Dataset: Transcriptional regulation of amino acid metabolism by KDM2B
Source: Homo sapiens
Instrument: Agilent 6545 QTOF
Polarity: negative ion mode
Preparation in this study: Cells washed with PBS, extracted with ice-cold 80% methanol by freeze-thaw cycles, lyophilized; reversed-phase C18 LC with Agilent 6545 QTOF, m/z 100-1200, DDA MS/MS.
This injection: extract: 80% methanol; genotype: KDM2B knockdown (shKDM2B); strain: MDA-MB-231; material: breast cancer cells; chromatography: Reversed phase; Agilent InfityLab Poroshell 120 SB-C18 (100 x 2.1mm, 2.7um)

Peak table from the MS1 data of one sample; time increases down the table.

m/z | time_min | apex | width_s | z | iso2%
488.9989 | 13.78 | 9.7e4 | 95 | - | -
325.0090 | 13.78 | 5.1e4 | 5 | - | -
307.1589 | 13.78 | 3.5e4 | 6 | - | -
519.0276 | 13.79 | 2.2e5 | 104 | - | -
551.0329 | 13.79 | 1.8e5 | 95 | - | -
452.9987 | 13.79 | 1.5e5 | 56 | - | -
565.0122 | 13.79 | 1.4e5 | 12 | - | -
475.0210 | 13.79 | 1.1e5 | 101 | - | -
392.9981 | 13.79 | 9.5e4 | 34 | - | -
627.0271 | 13.79 | 6.1e4 | 77 | - | -
607.0615 | 13.79 | 4.6e4 | 7 | - | -
293.0689 | 13.79 | 4.3e4 | 9 | - | -
623.0553 | 13.79 | 4.0e4 | 12 | - | -
336.1459 | 13.79 | 3.3e4 | 4 | - | -
380.9980 | 13.80 | 9.4e4 | 8 | - | -
267.1602 | 13.80 | 5.7e4 | 6 | - | -
639.0299 | 13.80 | 4.0e4 | 40 | - | -
99.0074 | 13.80 | 3.2e4 | 88 | - | -
182.8957 | 13.81 | 4.2e4 | 177 | - | -
495.0088 | 13.82 | 9.5e4 | 15 | 1 | -
461.0049 | 13.82 | 9.3e4 | 74 | - | -
394.9950 | 13.82 | 8.3e4 | 25 | - | -
316.9846 | 13.83 | 9.3e4 | 3 | - | -
591.0468 | 13.83 | 5.8e4 | 66 | - | -
344.0649 | 13.83 | 3.2e4 | 15 | - | -
283.1916 | 13.84 | 1.1e5 | 10 | 1 | -
575.0154 | 13.84 | 7.5e4 | 13 | - | -
520.0299 | 13.84 | 3.8e4 | 65 | - | -
396.9924 | 13.85 | 9.3e4 | 17 | - | -
545.0268 | 13.85 | 7.4e4 | 8 | - | -
287.0394 | 13.85 | 6.3e4 | 12 | - | -
607.0613 | 13.85 | 4.8e4 | 4 | - | -
286.0418 | 13.85 | 3.4e4 | 39 | - | -
162.0425 | 13.86 | 4.0e4 | 60 | - | -
313.1486 | 13.87 | 2.6e5 | 5 | 1 | -
563.0332 | 13.87 | 8.6e4 | 14 | - | -
102.9474 | 13.88 | 8.9e4 | 11 | - | -
431.0145 | 13.88 | 8.4e4 | 12 | - | -
381.0172 | 13.88 | 7.1e4 | 9 | - | -
673.0529 | 13.89 | 3.6e4 | 35 | - | -
